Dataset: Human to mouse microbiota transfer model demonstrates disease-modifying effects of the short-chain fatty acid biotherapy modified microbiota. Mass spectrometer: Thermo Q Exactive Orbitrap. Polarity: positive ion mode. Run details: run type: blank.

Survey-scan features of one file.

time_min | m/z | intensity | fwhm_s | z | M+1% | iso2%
11.59 | 113.071 | 1.4e5 | 21 | - | - | -
11.59 | 398.229 | 1.4e5 | 12 | - | - | -
11.59 | 166.097 | 1.2e5 | 16 | - | - | -
11.59 | 120.066 | 1.1e5 | 22 | - | - | -
11.59 | 105.074 | 1.0e5 | 48 | - | - | -
11.61 | 212.134 | 3.1e5 | 7 | - | - | -
11.61 | 212.063 | 2.6e5 | 9 | - | - | -
11.61 | 252.145 | 1.9e5 | 7 | - | - | -
11.61 | 946.797 | 1.7e5 | 8 | - | - | -
11.61 | 559.857 | 1.6e5 | 14 | - | - | -
11.61 | 270.133 | 1.3e5 | 17 | - | - | -
11.61 | 275.174 | 1.0e5 | 22 | - | - | -
11.61 | 129.103 | 9.0e4 | 10 | - | - | -
11.62 | 132.071 | 3.5e5 | 7 | - | - | -
11.62 | 302.085 | 2.1e5 | 16 | - | - | -
11.62 | 103.123 | 1.5e5 | 15 | - | - | -
11.62 | 145.098 | 1.3e5 | 12 | - | - | -
11.62 | 200.096 | 1.2e5 | 10 | - | - | -
11.62 | 194.132 | 1.2e5 | 7 | - | - | -
11.62 | 215.176 | 1.0e5 | 11 | - | - | -
11.62 | 633.851 | 9.5e4 | 8 | - | - | -
11.64 | 127.089 | 2.5e5 | 10 | - | - | -
11.64 | 216.122 | 2.4e5 | 23 | - | - | -
11.64 | 413.862 | 2.2e5 | 10 | - | - | -
11.64 | 226.937 | 1.8e5 | 17 | - | - | -
11.64 | 198.077 | 1.5e5 | 21 | - | - | -
11.64 | 926.787 | 1.4e5 | 51 | - | - | -
11.64 | 256.084 | 1.4e5 | 13 | - | - | -
11.64 | 210.150 | 1.3e5 | 29 | - | - | -
11.64 | 359.183 | 1.3e5 | 45 | - | - | -
11.64 | 224.176 | 1.1e5 | 9 | - | - | -
11.64 | 313.177 | 1.1e5 | 12 | - | - | -
11.64 | 343.154 | 1.1e5 | 11 | - | - | -
11.64 | 198.099 | 8.6e4 | 8 | - | - | -
11.65 | 769.812 | 2.2e5 | 18 | - | - | -
11.65 | 601.848 | 1.7e5 | 22 | - | - | -
11.65 | 462.350 | 1.7e5 | 17 | - | - | -
11.65 | 151.097 | 1.2e5 | 8 | - | - | -
11.65 | 92.043 | 1.2e5 | 39 | - | - | -
11.65 | 134.113 | 9.3e4 | 13 | - | - | -
11.67 | 114.103 | 1.7e5 | 31 | - | - | -
11.67 | 811.807 | 1.7e5 | 10 | - | - | -
11.67 | 265.239 | 1.3e5 | 9 | - | - | -
11.69 | 132.075 | 4.0e5 | 15 | - | - | -
11.69 | 159.125 | 1.7e5 | 53 | - | - | -
11.69 | 165.055 | 1.6e5 | 72 | - | - | -
11.69 | 244.203 | 1.2e5 | 8 | - | - | -
11.69 | 180.045 | 1.2e5 | 11 | - | - | -
11.69 | 158.118 | 9.2e4 | 6 | - | - | -
11.70 | 212.112 | 3.2e5 | 37 | - | - | -
11.70 | 212.129 | 2.6e5 | 10 | - | - | -
11.70 | 636.793 | 1.9e5 | 35 | - | - | -
11.70 | 132.090 | 1.9e5 | 7 | - | - | -
11.70 | 340.328 | 1.5e5 | 10 | - | - | -
11.70 | 990.757 | 1.3e5 | 6 | - | - | -
11.72 | 133.072 | 2.8e5 | 17 | - | - | -
11.72 | 452.356 | 1.8e5 | 27 | - | - | -
11.72 | 226.083 | 1.1e5 | 16 | - | - | -
11.73 | 579.867 | 2.1e5 | 7 | - | - | -
11.73 | 196.133 | 1.8e5 | 20 | - | - | -
11.73 | 132.965 | 1.5e5 | 8 | - | - | -
11.75 | 168.070 | 3.2e5 | 26 | - | - | -
11.76 | 122.081 | 3.5e5 | 242 | - | - | -
11.76 | 373.258 | 1.6e5 | 57 | - | - | -
11.76 | 185.129 | 1.5e5 | 61 | - | - | -
11.76 | 187.108 | 1.0e5 | 8 | - | - | -
11.78 | 235.922 | 1.5e5 | 22 | - | - | -
11.78 | 612.837 | 1.5e5 | 7 | - | - | -
11.78 | 242.187 | 1.3e5 | 6 | - | - | -
11.78 | 494.288 | 1.1e5 | 7 | - | - | -
11.80 | 196.182 | 1.5e5 | 14 | - | - | -
11.80 | 342.266 | 1.5e5 | 11 | - | - | -
11.80 | 937.778 | 1.4e5 | 7 | - | - | -
11.80 | 147.169 | 1.2e5 | 13 | - | - | -
11.80 | 145.098 | 1.2e5 | 4 | - | - | -
11.81 | 340.303 | 2.7e5 | 7 | - | - | -
11.81 | 170.951 | 1.4e5 | 9 | - | - | -
11.81 | 297.145 | 1.3e5 | 9 | - | - | -
11.81 | 372.251 | 1.3e5 | 7 | - | - | -
11.83 | 212.062 | 3.2e5 | 7 | - | - | -
11.83 | 906.778 | 1.9e5 | 40 | - | - | -
11.83 | 134.113 | 1.2e5 | 15 | - | - | -
11.83 | 119.055 | 1.1e5 | 8 | - | - | -
11.83 | 173.081 | 1.1e5 | 9 | - | - | -
11.83 | 183.066 | 1.0e5 | 14 | - | - | -
11.84 | 136.022 | 2.0e5 | 75 | - | - | -
11.84 | 340.784 | 1.7e5 | 10 | - | - | -
11.84 | 317.172 | 1.6e5 | 14 | - | - | -
11.84 | 170.130 | 1.6e5 | 4 | - | - | -
11.84 | 262.143 | 1.3e5 | 9 | - | - | -
11.84 | 270.132 | 1.1e5 | 8 | - | - | -
11.84 | 128.990 | 1.0e5 | 7 | - | - | -
11.86 | 128.941 | 3.0e5 | 15 | - | - | -
11.86 | 343.307 | 2.8e5 | 37 | - | - | -
11.86 | 111.055 | 1.8e5 | 24 | - | - | -
11.86 | 340.329 | 1.7e5 | 7 | - | - | -
11.86 | 225.197 | 1.6e5 | 44 | - | - | -
11.86 | 179.127 | 1.3e5 | 7 | - | - | -
11.87 | 359.161 | 2.4e5 | 34 | - | - | -
11.87 | 188.129 | 1.8e5 | 41 | - | - | -
11.87 | 265.239 | 1.7e5 | 7 | - | - | -
11.87 | 334.866 | 1.5e5 | 14 | - | - | -
11.87 | 172.097 | 1.3e5 | 9 | - | - | -
11.87 | 157.170 | 1.3e5 | 6 | - | - | -
11.87 | 236.923 | 1.2e5 | 7 | - | - | -
11.87 | 193.095 | 1.2e5 | 7 | - | - | -
11.87 | 379.238 | 9.1e4 | 9 | - | - | -
11.89 | 621.857 | 3.1e5 | 20 | - | - | -
11.89 | 213.179 | 1.9e5 | 7 | - | - | -
11.89 | 234.135 | 1.9e5 | 7 | - | - | -
11.89 | 528.856 | 1.5e5 | 7 | - | - | -
11.89 | 194.104 | 1.4e5 | 23 | - | - | -
11.89 | 456.353 | 1.3e5 | 6 | - | - | -
11.90 | 256.116 | 2.2e5 | 16 | - | - | -
11.90 | 348.774 | 1.8e5 | 32 | - | - | -
11.90 | 462.350 | 1.5e5 | 8 | - | - | -
11.90 | 187.145 | 1.2e5 | 14 | - | - | -
11.90 | 302.565 | 1.1e5 | 6 | - | - | -
11.90 | 151.097 | 1.1e5 | 12 | - | - | -
11.92 | 355.223 | 1.8e5 | 18 | - | - | -
11.92 | 129.103 | 1.8e5 | 33 | - | - | -
11.92 | 128.993 | 1.6e5 | 23 | - | - | -
11.92 | 141.051 | 1.5e5 | 22 | - | - | -
11.92 | 392.288 | 1.4e5 | 9 | - | - | -
11.93 | 199.107 | 2.9e5 | 13 | - | - | -
11.93 | 464.838 | 2.1e5 | 12 | - | - | -
11.93 | 372.250 | 1.4e5 | 19 | - | - | -
11.93 | 258.109 | 1.3e5 | 6 | - | - | -
11.93 | 118.050 | 1.2e5 | 8 | - | - | -
11.93 | 223.130 | 8.7e4 | 8 | - | - | -
11.95 | 769.812 | 2.6e5 | 74 | - | - | -
11.95 | 747.831 | 2.2e5 | 40 | - | - | -
11.95 | 288.108 | 1.7e5 | 177 | - | - | -
11.97 | 895.787 | 1.8e5 | 28 | - | - | -
11.97 | 234.184 | 1.6e5 | 12 | - | - | -
11.97 | 229.181 | 1.5e5 | 24 | - | - | -
11.98 | 230.125 | 4.2e5 | 82 | - | - | -
11.98 | 811.804 | 2.5e5 | 15 | - | - | -
11.98 | 100.039 | 1.9e5 | 34 | - | - | -
11.98 | 131.118 | 1.6e5 | 27 | - | - | -
11.98 | 477.332 | 1.3e5 | 7 | - | - | -
11.98 | 168.077 | 1.1e5 | 11 | - | - | -
11.98 | 150.027 | 9.9e4 | 8 | - | - | -
12.00 | 1114.760 | 2.1e5 | 20 | - | - | -
12.00 | 1220.726 | 1.9e5 | 60 | - | - | -
12.00 | 103.123 | 1.6e5 | 21 | - | - | -
12.00 | 149.118 | 1.5e5 | 14 | - | - | -
12.00 | 257.150 | 1.5e5 | 5 | - | - | -
12.01 | 590.857 | 2.5e5 | 35 | - | - | -
12.01 | 116.082 | 2.2e5 | 49 | - | - | -
12.01 | 396.219 | 2.0e5 | 75 | - | - | -
12.01 | 340.205 | 1.5e5 | 14 | - | - | -
12.01 | 154.087 | 1.2e5 | 20 | - | - | -
12.03 | 132.151 | 4.3e5 | 40 | - | - | -
12.03 | 166.089 | 3.9e5 | 7 | - | - | -
12.03 | 340.217 | 2.6e5 | 8 | - | - | -
12.03 | 705.840 | 2.6e5 | 74 | - | - | -
12.03 | 946.796 | 2.0e5 | 70 | - | - | -
12.03 | 261.110 | 1.6e5 | 17 | - | - | -
12.03 | 278.212 | 1.5e5 | 7 | - | - | -
12.03 | 206.103 | 1.3e5 | 16 | - | - | -
12.03 | 111.056 | 1.1e5 | 7 | - | - | -
12.03 | 398.230 | 1.0e5 | 11 | - | - | -
12.04 | 305.229 | 4.5e5 | 19 | - | - | -
12.04 | 89.107 | 3.6e5 | 82 | - | - | -
12.04 | 789.821 | 1.6e5 | 29 | - | - | -
12.04 | 239.107 | 1.4e5 | 4 | - | - | -
12.06 | 663.849 | 3.0e5 | 31 | - | - | -
12.06 | 601.848 | 2.8e5 | 26 | - | - | -
12.06 | 227.087 | 2.3e5 | 12 | - | - | -
12.06 | 559.858 | 1.8e5 | 14 | - | - | -
12.06 | 157.171 | 1.4e5 | 13 | - | - | -
12.06 | 257.100 | 1.3e5 | 9 | - | - | -
12.06 | 132.965 | 1.3e5 | 12 | - | - | -
12.06 | 452.355 | 1.3e5 | 10 | - | - | -
12.06 | 198.124 | 1.1e5 | 6 | - | - | -
12.07 | 210.149 | 1.5e5 | 9 | - | - | -
12.07 | 265.239 | 1.3e5 | 7 | - | - | -
12.07 | 283.108 | 1.1e5 | 8 | - | - | -
12.07 | 92.043 | 1.1e5 | 8 | - | - | -
12.09 | 176.103 | 1.3e5 | 12 | - | - | -
12.11 | 134.118 | 3.9e5 | 47 | - | - | -
12.11 | 211.181 | 3.7e5 | 70 | - | - | -
12.11 | 464.335 | 2.8e5 | 28 | - | - | -
12.11 | 1030.776 | 2.1e5 | 16 | - | - | -
12.11 | 621.384 | 1.6e5 | 7 | - | - | -
12.11 | 462.351 | 1.4e5 | 7 | - | - | -
12.11 | 125.071 | 1.2e5 | 8 | - | - | -
12.12 | 579.867 | 1.7e5 | 7 | - | - | -
12.12 | 696.819 | 1.5e5 | 6 | - | - | -
12.14 | 331.756 | 3.0e5 | 51 | - | - | -
12.14 | 413.862 | 2.2e5 | 9 | - | - | -
12.14 | 212.123 | 2.2e5 | 9 | - | - | -
12.14 | 252.145 | 1.8e5 | 32 | - | - | -
12.14 | 145.986 | 1.5e5 | 10 | - | - | -
12.14 | 170.951 | 1.4e5 | 8 | - | - | -
12.14 | 332.870 | 1.3e5 | 14 | - | - | -
12.14 | 147.169 | 1.1e5 | 21 | - | - | -
12.15 | 222.149 | 2.8e5 | 13 | - | - | -
12.15 | 1074.744 | 1.6e5 | 7 | - | - | -
